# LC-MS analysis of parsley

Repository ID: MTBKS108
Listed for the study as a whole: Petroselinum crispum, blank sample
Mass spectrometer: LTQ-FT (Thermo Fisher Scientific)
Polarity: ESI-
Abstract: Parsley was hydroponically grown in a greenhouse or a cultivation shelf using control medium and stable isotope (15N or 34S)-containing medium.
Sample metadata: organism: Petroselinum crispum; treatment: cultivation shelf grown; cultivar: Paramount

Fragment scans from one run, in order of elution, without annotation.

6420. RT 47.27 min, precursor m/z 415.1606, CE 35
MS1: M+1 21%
<pre>
341.2473(1.00)
371.1075(0.94)
369.0598(0.93)
400.1979(0.67)
397.6953(0.66)
268.0884(0.59)
241.1309(0.47)
269.2040(0.46)
237.2226(0.42)
295.0695(0.38)
</pre>

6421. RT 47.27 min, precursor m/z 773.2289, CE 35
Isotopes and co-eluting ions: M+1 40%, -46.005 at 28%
<pre>
730.0641(1.00)
751.8167(0.46)
645.3169(0.40)
362.4177(0.38)
755.3652(0.34)
743.6050(0.33)
738.4841(0.32)
361.3700(0.32)
711.3636(0.32)
611.3747(0.31)
</pre>

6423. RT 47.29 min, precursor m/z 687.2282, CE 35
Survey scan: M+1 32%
<pre>
669.2945(1.00)
311.1298(0.87)
657.2390(0.73)
463.1468(0.14)
</pre>

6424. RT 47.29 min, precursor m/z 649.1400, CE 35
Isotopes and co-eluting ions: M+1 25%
<pre>
313.2484(1.00)
607.3307(0.74)
633.1821(0.54)
315.1264(0.27)
473.1871(0.20)
417.2711(0.20)
522.8036(0.17)
593.4614(0.17)
636.5695(0.15)
300.0163(0.14)
</pre>

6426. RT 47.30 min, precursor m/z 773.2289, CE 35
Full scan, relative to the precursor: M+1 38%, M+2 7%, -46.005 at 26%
<pre>
730.2254(1.00)
688.4880(0.93)
737.9802(0.80)
755.6702(0.73)
728.1301(0.60)
756.3130(0.53)
725.4786(0.43)
751.4992(0.41)
706.2273(0.29)
546.2583(0.29)
</pre>

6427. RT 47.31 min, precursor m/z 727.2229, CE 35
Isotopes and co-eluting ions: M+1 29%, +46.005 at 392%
<pre>
565.3366(1.00)
607.2163(0.26)
547.2579(0.24)
709.3804(0.20)
683.2734(0.18)
535.2724(0.15)
517.2823(0.14)
564.6302(0.12)
708.5839(0.07)
387.0963(0.06)
</pre>

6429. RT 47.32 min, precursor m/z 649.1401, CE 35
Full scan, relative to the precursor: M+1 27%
<pre>
605.1988(1.00)
</pre>

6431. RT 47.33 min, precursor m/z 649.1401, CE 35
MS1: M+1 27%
<pre>
606.3893(1.00)
532.3766(0.40)
604.5740(0.37)
470.2505(0.36)
605.3553(0.27)
380.1951(0.26)
487.1110(0.22)
517.5228(0.21)
590.2509(0.20)
632.0571(0.19)
</pre>

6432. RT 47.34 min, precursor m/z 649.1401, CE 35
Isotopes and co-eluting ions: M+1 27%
<pre>
417.2084(1.00)
313.3384(0.84)
607.2897(0.39)
633.1906(0.37)
309.3666(0.29)
315.0704(0.27)
636.2236(0.26)
427.2996(0.25)
521.5717(0.25)
514.0463(0.24)
</pre>

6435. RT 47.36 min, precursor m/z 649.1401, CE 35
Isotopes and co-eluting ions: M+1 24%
<pre>
605.1763(1.00)
</pre>

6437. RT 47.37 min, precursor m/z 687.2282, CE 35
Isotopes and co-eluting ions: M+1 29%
<pre>
311.1317(1.00)
670.3387(0.73)
658.3088(0.67)
657.3018(0.58)
312.1994(0.33)
669.2712(0.29)
463.1879(0.14)
464.2884(0.07)
331.2714(0.06)
</pre>

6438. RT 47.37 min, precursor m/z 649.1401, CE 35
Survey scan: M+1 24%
<pre>
606.0774(1.00)
473.4198(0.59)
631.4239(0.23)
413.7144(0.19)
497.0099(0.18)
505.4133(0.14)
544.4541(0.13)
543.3405(0.12)
488.1288(0.11)
264.2815(0.11)
</pre>

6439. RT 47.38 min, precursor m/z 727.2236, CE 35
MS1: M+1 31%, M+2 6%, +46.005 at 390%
<pre>
565.2746(1.00)
607.2558(0.73)
547.2752(0.44)
535.2613(0.20)
709.4206(0.15)
697.2220(0.15)
315.1920(0.12)
517.2780(0.11)
708.5170(0.10)
667.3524(0.09)
</pre>

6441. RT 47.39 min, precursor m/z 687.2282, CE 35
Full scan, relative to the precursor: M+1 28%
<pre>
311.1552(1.00)
657.2909(0.68)
669.3560(0.44)
658.2703(0.32)
670.3098(0.29)
312.1347(0.16)
463.1882(0.11)
331.2276(0.06)
</pre>

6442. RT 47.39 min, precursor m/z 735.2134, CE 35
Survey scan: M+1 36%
<pre>
563.2499(1.00)
545.2584(0.30)
269.0961(0.16)
717.2217(0.15)
</pre>

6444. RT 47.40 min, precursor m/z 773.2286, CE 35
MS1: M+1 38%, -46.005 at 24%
<pre>
731.3956(1.00)
757.3765(0.59)
730.4400(0.51)
613.2005(0.48)
753.3098(0.39)
688.6110(0.39)
447.3040(0.26)
655.3802(0.21)
399.1471(0.20)
689.5520(0.20)
</pre>

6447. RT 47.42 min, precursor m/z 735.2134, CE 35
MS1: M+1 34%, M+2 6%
<pre>
563.2119(1.00)
545.2665(0.27)
269.0714(0.17)
717.2562(0.12)
</pre>

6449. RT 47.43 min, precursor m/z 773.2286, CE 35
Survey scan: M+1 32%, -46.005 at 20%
<pre>
731.5613(1.00)
730.8382(0.97)
373.1867(0.76)
579.3141(0.72)
653.9780(0.66)
757.2200(0.62)
739.2792(0.51)
662.4455(0.49)
745.4859(0.48)
722.4918(0.46)
</pre>

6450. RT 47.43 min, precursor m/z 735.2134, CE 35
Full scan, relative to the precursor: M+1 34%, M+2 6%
<pre>
563.2109(1.00)
564.2535(0.51)
545.2985(0.25)
269.1005(0.19)
546.2820(0.14)
717.2512(0.12)
718.2846(0.09)
270.1213(0.04)
</pre>

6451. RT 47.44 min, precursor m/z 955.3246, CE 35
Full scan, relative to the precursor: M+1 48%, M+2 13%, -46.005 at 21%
<pre>
911.2465(1.00)
793.2344(0.71)
937.3945(0.39)
449.1887(0.28)
450.3738(0.26)
925.2233(0.23)
437.2094(0.23)
448.3568(0.20)
488.5496(0.20)
705.2029(0.18)
</pre>

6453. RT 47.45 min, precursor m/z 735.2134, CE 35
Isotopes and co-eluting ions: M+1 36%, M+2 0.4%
<pre>
564.2440(1.00)
563.2330(0.40)
546.2612(0.30)
718.1832(0.19)
269.0696(0.16)
270.0837(0.10)
545.2625(0.10)
658.3367(0.05)
</pre>

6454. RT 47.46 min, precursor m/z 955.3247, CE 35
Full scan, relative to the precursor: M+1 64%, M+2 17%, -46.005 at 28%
<pre>
937.4743(1.00)
448.3345(0.75)
450.3083(0.74)
911.4313(0.72)
793.3804(0.53)
449.3135(0.41)
825.4084(0.30)
377.8925(0.19)
925.4712(0.18)
792.4266(0.18)
</pre>

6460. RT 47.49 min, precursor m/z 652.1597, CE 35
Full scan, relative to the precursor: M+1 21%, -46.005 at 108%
<pre>
309.0186(1.00)
327.2718(0.87)
382.9761(0.67)
477.8726(0.66)
297.1385(0.64)
377.0382(0.60)
615.2114(0.53)
399.2794(0.47)
474.3966(0.41)
445.1940(0.37)
</pre>

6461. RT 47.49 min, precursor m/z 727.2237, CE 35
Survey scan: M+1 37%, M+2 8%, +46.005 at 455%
<pre>
565.3016(1.00)
607.2599(0.39)
566.3171(0.32)
548.3106(0.27)
608.2741(0.23)
547.2772(0.18)
535.1678(0.10)
477.4840(0.09)
667.3286(0.08)
697.2996(0.08)
</pre>

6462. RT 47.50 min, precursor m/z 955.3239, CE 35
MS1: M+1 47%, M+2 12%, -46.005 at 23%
<pre>
912.5023(1.00)
794.3375(0.93)
779.5999(0.77)
540.4966(0.59)
824.4460(0.58)
938.6158(0.56)
485.7303(0.53)
826.0084(0.45)
790.4261(0.44)
565.5420(0.43)
</pre>

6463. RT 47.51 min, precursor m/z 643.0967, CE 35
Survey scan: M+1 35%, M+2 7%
<pre>
373.1016(1.00)
269.1627(0.07)
</pre>

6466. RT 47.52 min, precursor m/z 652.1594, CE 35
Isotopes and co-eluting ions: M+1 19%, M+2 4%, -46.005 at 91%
<pre>
608.4003(1.00)
606.1897(0.25)
607.7776(0.23)
633.4051(0.05)
</pre>

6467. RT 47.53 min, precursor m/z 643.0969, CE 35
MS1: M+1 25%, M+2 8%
<pre>
373.0975(1.00)
269.1028(0.08)
</pre>

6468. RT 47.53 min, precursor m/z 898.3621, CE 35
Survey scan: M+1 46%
<pre>
880.3422(1.00)
850.4645(0.04)
</pre>

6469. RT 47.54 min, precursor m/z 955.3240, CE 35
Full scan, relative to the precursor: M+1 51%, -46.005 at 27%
<pre>
870.4387(1.00)
826.9142(0.93)
933.7839(0.81)
874.3670(0.56)
912.2106(0.50)
596.5440(0.49)
792.1159(0.47)
793.3885(0.42)
715.5278(0.34)
360.2174(0.32)
</pre>

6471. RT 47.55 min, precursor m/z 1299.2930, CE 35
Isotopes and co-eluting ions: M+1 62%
<pre>
1195.5574(1.00)
1266.5999(0.28)
</pre>

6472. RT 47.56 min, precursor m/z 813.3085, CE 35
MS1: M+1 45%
<pre>
767.1086(1.00)
409.3313(0.12)
339.1607(0.05)
</pre>

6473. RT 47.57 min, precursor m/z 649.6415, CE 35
<pre>
605.2705(1.00)
558.1385(0.13)
631.5278(0.12)
376.0651(0.12)
499.4962(0.10)
607.3520(0.08)
543.2634(0.07)
522.5817(0.06)
590.4429(0.04)
</pre>

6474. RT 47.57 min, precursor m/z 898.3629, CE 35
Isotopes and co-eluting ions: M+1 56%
<pre>
880.2985(1.00)
850.4794(0.05)
</pre>

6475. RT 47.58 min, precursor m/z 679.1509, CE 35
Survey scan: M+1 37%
<pre>
635.3438(1.00)
618.2837(0.76)
660.4026(0.43)
619.3528(0.35)
661.5136(0.19)
633.2343(0.16)
542.2244(0.09)
634.5110(0.08)
590.2735(0.08)
597.9694(0.07)
</pre>

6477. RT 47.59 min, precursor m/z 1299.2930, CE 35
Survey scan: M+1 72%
<pre>
618.4263(1.00)
943.6899(0.45)
</pre>

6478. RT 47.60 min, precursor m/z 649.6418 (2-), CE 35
<pre>
605.3038(1.00)
521.2436(0.43)
587.5688(0.26)
606.7095(0.18)
343.5475(0.13)
589.6265(0.09)
241.0795(0.08)
311.0226(0.07)
470.3630(0.07)
376.2034(0.07)
</pre>

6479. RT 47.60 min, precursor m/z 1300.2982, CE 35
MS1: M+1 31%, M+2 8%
<pre>
1240.1399(1.00)
</pre>

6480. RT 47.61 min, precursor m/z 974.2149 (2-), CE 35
<pre>
929.3436(1.00)
910.3626(0.75)
811.3015(0.50)
467.3988(0.49)
951.6780(0.44)
911.2752(0.40)
533.1517(0.38)
529.5445(0.28)
909.5119(0.27)
641.3276(0.25)
</pre>

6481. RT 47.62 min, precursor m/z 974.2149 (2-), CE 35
<pre>
605.3339(1.00)
1298.8235(0.48)
545.3924(0.28)
930.2277(0.21)
563.2652(0.19)
779.4044(0.15)
911.2501(0.15)
599.3460(0.10)
569.5554(0.10)
1210.9543(0.09)
</pre>

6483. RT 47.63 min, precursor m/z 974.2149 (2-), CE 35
<pre>
929.4359(1.00)
559.5520(0.66)
913.4213(0.59)
759.3700(0.55)
887.6368(0.53)
467.4637(0.48)
894.3114(0.48)
911.4998(0.45)
667.8948(0.44)
934.1191(0.39)
</pre>

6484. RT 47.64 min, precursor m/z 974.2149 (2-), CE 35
<pre>
1299.0149(1.00)
605.1052(0.45)
605.7100(0.34)
913.1224(0.30)
812.5889(0.25)
930.3826(0.23)
563.4671(0.21)
893.3787(0.16)
931.2329(0.15)
955.8985(0.15)
</pre>

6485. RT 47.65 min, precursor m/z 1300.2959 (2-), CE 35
<pre>
1123.6614(1.00)
1211.1373(0.61)
563.1293(0.36)
818.3613(0.10)
</pre>

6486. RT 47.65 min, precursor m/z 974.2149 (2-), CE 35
<pre>
605.2376(1.00)
1300.0242(0.49)
606.3127(0.41)
563.3564(0.21)
1298.7899(0.21)
957.5428(0.11)
1211.0132(0.10)
1211.9407(0.09)
564.4047(0.08)
956.6454(0.06)
</pre>

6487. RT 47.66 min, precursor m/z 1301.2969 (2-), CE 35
<pre>
1015.1995(1.00)
606.0582(0.32)
604.8609(0.30)
918.6555(0.25)
944.3717(0.22)
</pre>

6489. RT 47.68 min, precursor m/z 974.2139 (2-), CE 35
<pre>
605.1601(1.00)
1298.9294(0.60)
1299.9427(0.49)
563.2596(0.27)
545.3172(0.24)
606.2804(0.21)
564.1606(0.14)
1212.0078(0.12)
1254.7688(0.08)
927.9503(0.08)
</pre>

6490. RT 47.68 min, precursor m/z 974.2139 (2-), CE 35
<pre>
605.1502(1.00)
931.3507(0.32)
563.3308(0.26)
1299.0746(0.23)
325.1368(0.19)
606.2650(0.19)
1254.9695(0.19)
565.1118(0.17)
835.3788(0.15)
343.1308(0.14)
</pre>

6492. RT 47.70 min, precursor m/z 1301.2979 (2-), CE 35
<pre>
981.7985(1.00)
1202.7996(0.89)
606.5612(0.88)
1282.2273(0.60)
1257.1802(0.43)
</pre>

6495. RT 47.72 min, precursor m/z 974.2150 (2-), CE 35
<pre>
605.2100(1.00)
1299.9905(0.84)
1298.9031(0.52)
606.1305(0.46)
563.2183(0.33)
564.1833(0.17)
1212.0105(0.11)
931.3387(0.11)
956.9770(0.10)
1211.1544(0.09)
</pre>

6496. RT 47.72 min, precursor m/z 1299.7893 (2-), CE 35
<pre>
1210.5435(1.00)
</pre>

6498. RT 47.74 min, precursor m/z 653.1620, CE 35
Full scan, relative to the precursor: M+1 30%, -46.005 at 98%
<pre>
609.4620(1.00)
382.9932(0.63)
622.9918(0.59)
631.0045(0.59)
306.0909(0.48)
433.1575(0.38)
611.0129(0.37)
477.3976(0.33)
417.2441(0.31)
552.6693(0.29)
</pre>

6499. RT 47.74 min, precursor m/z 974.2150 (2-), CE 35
<pre>
813.3459(1.00)
325.2405(0.87)
563.1441(0.73)
673.4388(0.61)
855.4177(0.59)
619.1432(0.54)
888.1776(0.49)
953.5816(0.47)
703.7853(0.37)
564.1303(0.23)
</pre>

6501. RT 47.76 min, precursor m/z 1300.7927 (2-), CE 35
<pre>
606.2360(1.00)
605.1809(0.55)
649.8159(0.27)
1281.8464(0.23)
1255.8555(0.19)
1212.0503(0.15)
892.4174(0.15)
473.2949(0.10)
1278.6538(0.10)
796.4309(0.06)
</pre>

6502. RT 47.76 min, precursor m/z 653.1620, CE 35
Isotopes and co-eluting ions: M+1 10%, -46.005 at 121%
<pre>
609.3621(1.00)
631.9871(0.41)
476.5353(0.31)
572.7917(0.30)
383.1306(0.18)
533.8482(0.15)
392.2234(0.14)
581.0544(0.14)
491.2591(0.12)
415.1885(0.12)
</pre>

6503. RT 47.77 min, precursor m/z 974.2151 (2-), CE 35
<pre>
957.6391(1.00)
927.3113(0.85)
605.3205(0.78)
428.1294(0.48)
859.3835(0.40)
795.9036(0.28)
606.1530(0.23)
835.3192(0.20)
1300.4283(0.20)
486.0197(0.17)
</pre>

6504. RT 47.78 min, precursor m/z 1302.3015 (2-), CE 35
<pre>
1271.4100(1.00)
</pre>

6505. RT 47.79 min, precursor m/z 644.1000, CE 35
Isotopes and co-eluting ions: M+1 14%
<pre>
373.1300(1.00)
374.1002(0.30)
269.1405(0.07)
564.2774(0.04)
</pre>

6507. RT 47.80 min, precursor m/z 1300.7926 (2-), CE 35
<pre>
605.2738(1.00)
606.3098(0.76)
1211.7139(0.15)
1256.1079(0.13)
649.7483(0.11)
1255.4196(0.07)
</pre>

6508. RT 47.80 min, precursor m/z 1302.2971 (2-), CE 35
<pre>
1279.5596(1.00)
1187.7404(0.50)
633.2856(0.37)
958.2062(0.36)
1257.9392(0.24)
1260.3912(0.11)
</pre>

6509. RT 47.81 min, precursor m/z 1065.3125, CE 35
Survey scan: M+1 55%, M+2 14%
<pre>
1030.3058(1.00)
617.4924(0.65)
1043.7173(0.49)
976.5865(0.30)
433.0345(0.28)
607.1743(0.26)
593.4226(0.22)
746.9600(0.10)
</pre>

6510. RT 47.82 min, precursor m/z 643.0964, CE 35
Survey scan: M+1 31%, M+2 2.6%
<pre>
373.1607(1.00)
374.2241(0.53)
269.1981(0.07)
282.1543(0.04)
</pre>

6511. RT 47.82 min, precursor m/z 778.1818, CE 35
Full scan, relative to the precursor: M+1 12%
<pre>
692.2172(1.00)
733.3356(0.98)
546.6060(0.88)
359.1611(0.65)
614.5408(0.64)
687.9217(0.47)
554.1631(0.38)
734.2784(0.29)
454.3011(0.22)
760.2497(0.15)
</pre>

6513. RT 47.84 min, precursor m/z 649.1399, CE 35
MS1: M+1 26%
<pre>
606.2421(1.00)
607.2492(0.11)
</pre>

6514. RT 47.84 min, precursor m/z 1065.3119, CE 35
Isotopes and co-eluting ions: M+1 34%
<pre>
480.1920(1.00)
</pre>

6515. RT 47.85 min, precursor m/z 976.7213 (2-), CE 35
<pre>
620.4760(1.00)
958.8289(0.70)
606.3149(0.69)
845.1813(0.65)
916.5736(0.52)
564.2850(0.49)
325.2529(0.35)
1298.9789(0.32)
357.3434(0.23)
326.4498(0.12)
</pre>

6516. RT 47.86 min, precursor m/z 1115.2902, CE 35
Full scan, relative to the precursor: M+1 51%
<pre>
1097.4095(1.00)
1095.1775(0.50)
1052.4282(0.36)
769.9891(0.29)
</pre>

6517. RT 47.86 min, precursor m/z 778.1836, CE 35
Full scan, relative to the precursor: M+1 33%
<pre>
763.8259(1.00)
698.2637(0.62)
600.9109(0.58)
692.4443(0.39)
451.2457(0.36)
745.4532(0.30)
361.4073(0.20)
627.1556(0.19)
432.2318(0.13)
359.0997(0.12)
</pre>

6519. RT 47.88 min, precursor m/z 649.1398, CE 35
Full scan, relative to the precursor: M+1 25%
<pre>
605.3230(1.00)
</pre>

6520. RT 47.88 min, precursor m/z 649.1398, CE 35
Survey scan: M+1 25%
<pre>
606.2781(1.00)
605.2717(0.30)
</pre>

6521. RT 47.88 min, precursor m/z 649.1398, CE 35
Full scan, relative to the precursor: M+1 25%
<pre>
607.2643(1.00)
605.2763(0.06)
</pre>

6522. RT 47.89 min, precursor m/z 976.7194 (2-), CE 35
<pre>
326.3073(1.00)
325.3712(0.43)
955.9107(0.36)
606.2100(0.36)
605.0610(0.35)
932.2968(0.22)
679.3277(0.21)
660.3906(0.20)
1300.0048(0.19)
959.2828(0.14)
</pre>

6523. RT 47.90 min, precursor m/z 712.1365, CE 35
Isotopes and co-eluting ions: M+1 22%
<pre>
667.4418(1.00)
605.4208(0.30)
693.2940(0.18)
482.4650(0.16)
694.3080(0.15)
306.3766(0.14)
668.1932(0.14)
675.2216(0.09)
678.2938(0.06)
410.4815(0.05)
</pre>

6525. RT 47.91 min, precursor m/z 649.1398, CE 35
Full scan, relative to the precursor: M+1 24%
<pre>
605.2235(1.00)
</pre>

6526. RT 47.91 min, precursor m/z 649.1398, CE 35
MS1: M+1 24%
<pre>
606.2355(1.00)
605.2441(0.64)
</pre>

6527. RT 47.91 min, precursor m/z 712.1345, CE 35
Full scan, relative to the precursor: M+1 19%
<pre>
667.2819(1.00)
306.2187(0.49)
535.2458(0.35)
668.9105(0.25)
668.2448(0.23)
605.4867(0.22)
564.7275(0.17)
427.7117(0.15)
505.2916(0.14)
547.2151(0.13)
</pre>

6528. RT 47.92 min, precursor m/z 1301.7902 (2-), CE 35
<pre>
605.3140(1.00)
607.3528(0.72)
606.2867(0.47)
1213.1138(0.17)
1256.4662(0.16)
1257.2201(0.11)
1212.1165(0.10)
473.2231(0.08)
650.5530(0.05)
651.3295(0.05)
</pre>

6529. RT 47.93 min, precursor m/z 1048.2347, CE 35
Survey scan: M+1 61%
<pre>
605.4565(1.00)
986.8274(0.60)
919.7694(0.41)
648.6626(0.37)
775.3226(0.34)
740.1417(0.28)
638.6088(0.22)
855.5876(0.20)
1027.8287(0.18)
871.2925(0.17)
</pre>

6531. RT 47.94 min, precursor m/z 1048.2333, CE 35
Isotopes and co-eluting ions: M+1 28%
<pre>
605.3983(1.00)
566.0392(0.81)
649.1375(0.64)
606.3264(0.33)
306.3302(0.31)
1029.4785(0.27)
740.5576(0.13)
362.7234(0.13)
307.1198(0.12)
</pre>

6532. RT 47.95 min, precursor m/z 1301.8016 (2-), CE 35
<pre>
606.2194(1.00)
605.3506(0.80)
607.2791(0.61)
1257.1270(0.52)
1212.8022(0.25)
650.8700(0.16)
650.1481(0.08)
545.2056(0.08)
1256.1184(0.06)
565.3221(0.05)
</pre>

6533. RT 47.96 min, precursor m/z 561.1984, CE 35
<pre>
415.2552(1.00)
399.0330(0.97)
543.5483(0.70)
438.9793(0.52)
411.4432(0.45)
328.9882(0.40)
501.4551(0.39)
285.0719(0.35)
312.9238(0.30)
367.3685(0.15)
</pre>

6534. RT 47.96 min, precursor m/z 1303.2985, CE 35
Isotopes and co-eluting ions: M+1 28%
<pre>
927.2003(1.00)
</pre>

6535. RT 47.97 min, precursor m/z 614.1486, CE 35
<pre>
275.2791(1.00)
219.0318(0.72)
595.3239(0.54)
456.9130(0.47)
352.9507(0.43)
413.0953(0.37)
253.1251(0.37)
401.4169(0.27)
451.2202(0.26)
447.2278(0.25)
</pre>

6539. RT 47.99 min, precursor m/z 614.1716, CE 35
<pre>
595.2297(1.00)
419.3419(0.81)
554.7073(0.69)
586.4439(0.46)
322.2887(0.43)
570.4896(0.43)
481.1846(0.42)
413.1718(0.32)
431.3369(0.28)
521.5301(0.25)
</pre>

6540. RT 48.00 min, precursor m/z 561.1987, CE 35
<pre>
285.1203(1.00)
179.1251(0.63)
329.1281(0.48)
481.7770(0.41)
543.3784(0.35)
243.0819(0.32)
240.9528(0.31)
399.2891(0.27)
487.2747(0.23)
282.8978(0.22)
</pre>

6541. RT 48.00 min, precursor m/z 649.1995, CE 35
<pre>
605.2299(1.00)
</pre>

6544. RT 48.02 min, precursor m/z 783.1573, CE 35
<pre>
672.4455(1.00)
706.5718(0.57)
354.9221(0.44)
</pre>

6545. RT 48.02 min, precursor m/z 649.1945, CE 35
<pre>
605.2495(1.00)
</pre>

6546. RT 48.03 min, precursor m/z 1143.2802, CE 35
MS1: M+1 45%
<pre>
1078.6765(1.00)
1125.5042(0.56)
828.5018(0.23)
</pre>

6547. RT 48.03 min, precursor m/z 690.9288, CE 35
<pre>
672.7904(1.00)
660.0439(0.85)
634.3865(0.59)
514.0359(0.39)
528.5611(0.22)
</pre>

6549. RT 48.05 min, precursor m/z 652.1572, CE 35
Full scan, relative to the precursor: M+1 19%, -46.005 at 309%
<pre>
608.2277(1.00)
632.1927(0.16)
634.2350(0.15)
417.2148(0.14)
593.3528(0.12)
418.1987(0.08)
476.4122(0.08)
434.3354(0.07)
</pre>

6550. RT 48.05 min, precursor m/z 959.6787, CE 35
<pre>
940.1550(1.00)
812.3911(0.41)
755.4213(0.35)
378.3668(0.33)
589.5723(0.27)
308.1777(0.19)
</pre>

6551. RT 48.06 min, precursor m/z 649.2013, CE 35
<pre>
605.2410(1.00)
</pre>

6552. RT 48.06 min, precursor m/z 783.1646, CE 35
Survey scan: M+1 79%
<pre>
752.4805(1.00)
708.4248(0.56)
415.2311(0.48)
341.4202(0.41)
695.6544(0.35)
594.6135(0.33)
628.6767(0.26)
610.5986(0.25)
264.0051(0.12)
311.0380(0.12)
</pre>

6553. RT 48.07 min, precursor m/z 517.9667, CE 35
<pre>
271.1008(1.00)
317.1628(0.78)
385.4661(0.58)
</pre>

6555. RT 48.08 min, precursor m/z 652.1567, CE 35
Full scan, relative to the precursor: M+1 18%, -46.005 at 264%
<pre>
607.0961(1.00)
608.2960(0.48)
253.3022(0.17)
474.1689(0.14)
529.2448(0.11)
398.2851(0.08)
531.2206(0.07)
497.2665(0.07)
609.5273(0.06)
361.4236(0.05)
</pre>

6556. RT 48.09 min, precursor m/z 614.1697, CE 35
<pre>
595.3271(1.00)
274.9400(0.25)
437.3591(0.19)
305.3536(0.12)
480.1500(0.12)
277.2029(0.11)
451.3054(0.10)
241.1676(0.10)
178.0810(0.09)
253.1544(0.08)
</pre>

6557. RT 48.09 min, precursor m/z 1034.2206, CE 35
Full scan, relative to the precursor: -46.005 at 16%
<pre>
1015.2593(1.00)
847.8334(0.97)
870.5029(0.60)
765.6153(0.54)
606.6608(0.37)
1014.2328(0.36)
</pre>

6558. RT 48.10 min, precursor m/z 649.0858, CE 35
<pre>
605.2535(1.00)
</pre>

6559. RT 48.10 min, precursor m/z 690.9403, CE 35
<pre>
645.4354(1.00)
630.3804(0.56)
312.1566(0.53)
673.5281(0.34)
276.9636(0.24)
</pre>

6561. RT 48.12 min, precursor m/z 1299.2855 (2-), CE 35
<pre>
1281.6093(1.00)
</pre>
